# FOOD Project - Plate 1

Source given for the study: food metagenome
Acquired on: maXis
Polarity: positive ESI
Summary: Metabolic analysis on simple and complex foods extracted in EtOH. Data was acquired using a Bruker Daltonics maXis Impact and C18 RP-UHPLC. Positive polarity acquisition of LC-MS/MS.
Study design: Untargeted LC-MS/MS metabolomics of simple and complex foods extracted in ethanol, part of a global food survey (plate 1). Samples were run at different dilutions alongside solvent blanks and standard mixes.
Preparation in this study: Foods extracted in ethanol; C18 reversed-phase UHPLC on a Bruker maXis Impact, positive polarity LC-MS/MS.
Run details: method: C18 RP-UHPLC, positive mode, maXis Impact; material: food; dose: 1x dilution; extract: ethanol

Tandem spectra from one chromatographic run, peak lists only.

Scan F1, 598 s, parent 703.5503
703.548 100 / 209.115 25 / 495.442 24 / 365.109 17 / 447.310 17 / 496.448 15 / 409.331 9 / 184.075 8 / 517.424 8 / 449.333 7
211.130 7 / 410.336 6 / 497.447 5 / 465.394 4 / 123.111 4 / 503.372 4 / 475.337 4 / 239.237 3

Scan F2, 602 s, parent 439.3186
173.022 100 / 439.319 12 / 174.025 12 / 242.285 6 / 191.032 4

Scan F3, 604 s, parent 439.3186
173.020 100 / 174.022 16 / 439.317 13 / 191.030 6

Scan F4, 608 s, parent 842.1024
117.092 100 / 447.293 76 / 679.464 72 / 621.418 65 / 505.336 62 / 233.176 59 / 186.127 54 / 389.251 49 / 563.376 49 / 175.131 47
795.542 47 / 737.496 38 / 99.080 35 / 564.380 32 / 273.188 29 / 157.123 29 / 622.420 28 / 115.076 25 / 390.253 23 / 244.166 22
680.461 22 / 506.337 22 / 157.105 21 / 796.558 20 / 313.198 19 / 738.509 19 / 215.145 19 / 108.088 17 / 387.242 17 / 448.288 16
797.547 14 / 101.094 13 / 842.109 13 / 87.044 12 / 137.106 12 / 173.117 11

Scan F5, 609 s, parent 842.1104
117.091 100 / 175.133 80 / 621.417 77 / 563.378 72 / 505.334 71 / 389.252 68 / 157.104 62 / 447.292 61 / 233.174 60 / 679.459 51
186.123 48 / 737.506 44 / 87.045 42 / 244.167 33 / 506.343 32 / 680.459 29 / 115.074 28 / 108.086 26 / 795.547 26 / 331.220 25
448.299 24 / 215.143 22 / 738.499 21 / 137.106 20 / 622.420 20 / 564.373 19 / 291.218 18 / 177.118 18 / 565.391 18 / 99.080 17
796.541 16 / 371.241 16 / 503.319 16 / 313.206 14 / 273.191 14 / 619.405 14

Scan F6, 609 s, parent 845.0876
845.088 100 / 447.295 11 / 621.421 9 / 175.135 9 / 505.336 9 / 389.253 8 / 679.461 8 / 563.372 8 / 737.502 7 / 117.091 5
157.103 5 / 186.124 4 / 233.175 3 / 157.123 3 / 564.385 3 / 371.240 3 / 795.543 3 / 506.332 3 / 622.422 3 / 99.081 3
313.199 3 / 331.211 3 / 680.472 2 / 738.524 2 / 291.220 2 / 215.149 2 / 796.547 2 / 448.307 2 / 843.576 2 / 487.326 2
273.181 2 / 81.030 2 / 119.093 1 / 197.118 1

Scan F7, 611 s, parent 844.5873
844.587 100 / 563.377 12 / 621.421 11 / 505.336 9 / 447.293 9 / 389.252 7 / 215.144 7 / 175.136 6 / 679.461 6 / 737.502 5
186.126 5 / 117.092 5 / 157.105 5 / 233.173 5 / 795.538 4 / 99.079 4 / 448.304 4 / 371.241 3 / 680.462 3 / 622.424 3
738.503 3 / 390.260 3 / 331.214 3 / 564.384 2 / 506.343 2 / 387.234 2 / 735.497 2 / 206.137 2 / 313.198 2 / 796.556 2
314.205 2

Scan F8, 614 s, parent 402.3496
137.060 100 / 177.091 74 / 138.066 44 / 402.349 40 / 136.053 39 / 178.096 14 / 150.067 11 / 163.077 11 / 149.058 6 / 135.080 6
191.105 5 / 121.069 5 / 83.086 5

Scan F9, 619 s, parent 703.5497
703.548 100 / 265.178 19 / 503.375 16 / 439.375 7 / 365.108 6 / 481.395 6 / 504.377 5 / 293.214 4 / 523.471 4 / 461.366 4
701.430 4 / 440.382 4 / 311.221 4 / 183.178 3 / 381.306 3

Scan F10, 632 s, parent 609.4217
609.415 100 / 447.292 16 / 389.259 11 / 467.319 11 / 563.376 10 / 380.250 9 / 438.294 7 / 438.790 7 / 117.091 7 / 371.246 7

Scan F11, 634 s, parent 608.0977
447.294 100 / 563.377 70 / 389.249 68 / 505.335 64 / 409.270 53 / 331.211 46 / 186.126 45 / 496.325 34 / 467.316 33 / 438.785 32
380.240 31

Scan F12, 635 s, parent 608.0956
389.250 100 / 505.337 99 / 438.291 67 / 117.089 64 / 563.371 63 / 467.314 62 / 447.291 53 / 409.266 51 / 564.383 44 / 438.786 41
605.425 38 / 371.244 38 / 496.342 33 / 233.169 30

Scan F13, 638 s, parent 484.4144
484.415 100 / 481.517 15 / 218.120 14 / 219.121 5 / 482.514 4

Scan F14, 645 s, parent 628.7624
628.762 100 / 438.288 8 / 380.250 7 / 563.383 7 / 621.431 6 / 447.294 6 / 409.269 5 / 117.093 5 / 389.252 5 / 467.817 4
525.351 4 / 233.174 4 / 505.337 4 / 371.248 4 / 496.336 3 / 467.308 3 / 564.393 3 / 554.375 3 / 380.748 3 / 506.347 3
157.103 3 / 622.426 3 / 574.384 2

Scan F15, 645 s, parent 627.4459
621.420 100 / 505.335 85 / 447.295 77 / 389.248 64 / 467.312 63 / 409.262 56 / 624.029 41 / 380.238 41 / 438.795 41 / 496.316 41
563.371 40 / 331.208 39 / 351.229 39 / 525.354 38 / 313.197 38 / 87.048 35 / 438.293 32 / 603.399 32 / 186.122 31 / 409.775 31
117.091 30 / 497.343 28

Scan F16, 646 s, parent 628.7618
628.762 100 / 496.334 7 / 563.374 7 / 505.333 6 / 389.255 6 / 447.290 6 / 621.420 6 / 409.266 5 / 186.125 4 / 117.090 3
467.304 3 / 175.132 3 / 496.829 3 / 380.246 3 / 438.792 3 / 525.852 3 / 622.422 2 / 313.203 2 / 448.302 2 / 564.372 2
525.344 2 / 438.286 2 / 351.224 2 / 332.213 2 / 233.174 2 / 331.212 2 / 612.427 2 / 379.239 2 / 506.334 2 / 507.342 2
371.231 1

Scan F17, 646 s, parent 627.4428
505.336 100 / 447.288 96 / 621.414 93 / 389.253 62 / 409.262 61 / 563.374 58 / 438.788 50 / 175.133 47 / 438.285 41 / 117.092 41
380.243 36 / 448.298 30 / 496.835 29 / 564.380 29 / 622.413 29 / 496.327 29 / 313.196 28 / 506.338 28 / 331.212 27 / 429.280 25
380.748 25 / 233.175 22 / 157.104 21 / 545.866 19 / 624.028 18

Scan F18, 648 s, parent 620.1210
540.003 100 / 447.292 67 / 389.250 66 / 380.246 48 / 505.335 45 / 117.091 43 / 563.381 36 / 438.290 32 / 477.989 31 / 558.016 31
467.303 28 / 409.260 28 / 351.723 25 / 175.133 24 / 233.177 22 / 393.964 22 / 506.339 22 / 467.815 22 / 475.989 21 / 455.983 21
380.749 21 / 390.255 21 / 351.222 21 / 525.344 21 / 545.365 21 / 115.074 20 / 371.242 19 / 448.294 19 / 496.833 19 / 438.796 18
541.013 17 / 409.759 17 / 313.198 17 / 468.310 16 / 496.336 16 / 415.965 16

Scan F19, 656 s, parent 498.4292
498.432 100 / 495.570 18 / 232.133 15 / 496.574 6 / 233.140 3

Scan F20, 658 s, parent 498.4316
498.431 100 / 232.134 14 / 495.569 6 / 233.139 2 / 232.098 2 / 496.573 2

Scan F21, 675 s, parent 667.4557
667.457 100 / 505.336 13 / 438.287 12 / 117.093 9 / 175.133 7 / 157.108 7

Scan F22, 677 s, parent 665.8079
389.251 100 / 467.310 54 / 117.093 48 / 447.285 48 / 186.125 47 / 621.414 45 / 157.104 41 / 496.831 34 / 409.272 32 / 313.201 32
115.074 30 / 331.211 27 / 563.375 24 / 497.338 24 / 505.336 24 / 438.290 24 / 438.791 24 / 506.339 24 / 448.302 23 / 233.176 22

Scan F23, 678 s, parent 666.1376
505.335 100 / 621.417 98 / 438.286 96 / 447.294 90 / 409.770 77 / 496.338 69 / 331.212 64 / 409.268 62 / 117.094 62 / 389.247 54
467.814 54 / 525.354 52 / 118.094 51 / 563.373 50 / 371.242 49 / 157.122 47 / 313.199 44 / 438.794 40 / 175.133 36 / 380.237 35
467.307 34 / 506.336 34 / 351.224 33 / 255.158 33 / 157.102 31 / 380.741 30 / 496.837 29 / 99.080 27 / 215.147 27 / 342.220 27
545.361 27 / 186.127 26

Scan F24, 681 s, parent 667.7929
667.793 100 / 438.289 5 / 389.255 5 / 563.381 5 / 409.269 4 / 447.297 4 / 371.245 4 / 505.337 3 / 621.420 3 / 467.310 3
380.245 3 / 525.353 3 / 117.092 3 / 496.329 2 / 438.791 2 / 186.124 2 / 351.224 2 / 331.210 2 / 622.420 2 / 554.384 2
175.132 2 / 157.103 2 / 506.339 2 / 496.830 2 / 409.770 2 / 313.201 2 / 583.387 2 / 525.861 2 / 273.191 1 / 342.223 1
390.255 1 / 400.260 1 / 467.810 1 / 448.296 1 / 233.177 1

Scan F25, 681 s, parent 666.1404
447.292 100 / 389.250 82 / 621.421 74 / 438.290 71 / 505.332 59 / 409.270 52 / 117.092 47 / 496.330 44 / 563.382 41 / 467.315 36
554.368 34 / 467.817 34 / 186.123 33 / 175.135 32 / 371.239 31 / 380.243 30 / 409.768 29 / 583.401 29 / 525.353 27 / 496.836 27
497.333 27 / 438.791 25 / 313.198 25 / 390.256 25 / 448.302 24 / 157.102 23 / 622.427 21 / 331.213 19 / 429.285 19 / 273.181 19
351.729 18

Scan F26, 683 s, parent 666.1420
621.422 100 / 438.290 97 / 505.334 96 / 447.293 88 / 409.271 83 / 117.091 72 / 563.382 71 / 389.251 62 / 380.249 56 / 313.202 54
467.310 48 / 186.126 46 / 525.350 39 / 467.812 39 / 409.772 37 / 233.177 34 / 496.334 34 / 622.422 33 / 175.134 33 / 554.367 32
351.223 29 / 438.797 25 / 448.297 21 / 331.211 21 / 342.225 20 / 583.398 20 / 255.157 19 / 99.081 19 / 525.855 19 / 506.341 18
408.264 18 / 496.829 18 / 623.426 18

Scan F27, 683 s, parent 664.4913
447.295 100 / 438.289 90 / 467.314 81 / 505.333 76 / 389.253 73 / 563.375 71 / 409.274 66 / 621.418 54 / 380.247 53 / 175.133 48
117.091 40 / 496.335 39 / 331.210 32 / 467.812 32 / 438.799 32 / 313.205 31 / 409.772 30 / 525.352 30 / 496.832 29 / 448.302 29
555.373 27 / 371.241 27 / 233.176 27 / 342.222 24 / 351.229 24 / 390.254 24 / 186.124 24 / 622.429 21 / 157.104 20 / 564.381 20
506.342 19 / 554.368 17 / 380.748 17 / 554.873 17 / 439.295 16

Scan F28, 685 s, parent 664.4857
447.292 100 / 438.289 71 / 505.333 67 / 621.417 63 / 467.308 60 / 389.251 58 / 380.245 56 / 496.329 53 / 351.223 49 / 409.271 49
563.370 47 / 313.198 45 / 117.091 42 / 438.788 39 / 467.809 37 / 496.830 36 / 409.770 35 / 175.133 34 / 583.394 30 / 448.296 29
525.348 27 / 622.424 26 / 157.103 25 / 371.244 25 / 380.754 23 / 186.122 22 / 564.379 21 / 429.284 20 / 331.213 20 / 554.373 19
322.204 18 / 495.263 18 / 506.339 18 / 233.174 18 / 410.268 18 / 390.266 17

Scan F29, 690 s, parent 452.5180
452.517 100 / 187.035 12

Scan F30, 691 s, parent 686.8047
686.804 100 / 409.264 7 / 447.292 7 / 679.458 7 / 380.247 7 / 438.293 6 / 621.434 6 / 438.789 5 / 389.255 5 / 496.324 5
117.090 4 / 563.379 4 / 526.350 4 / 273.183 4
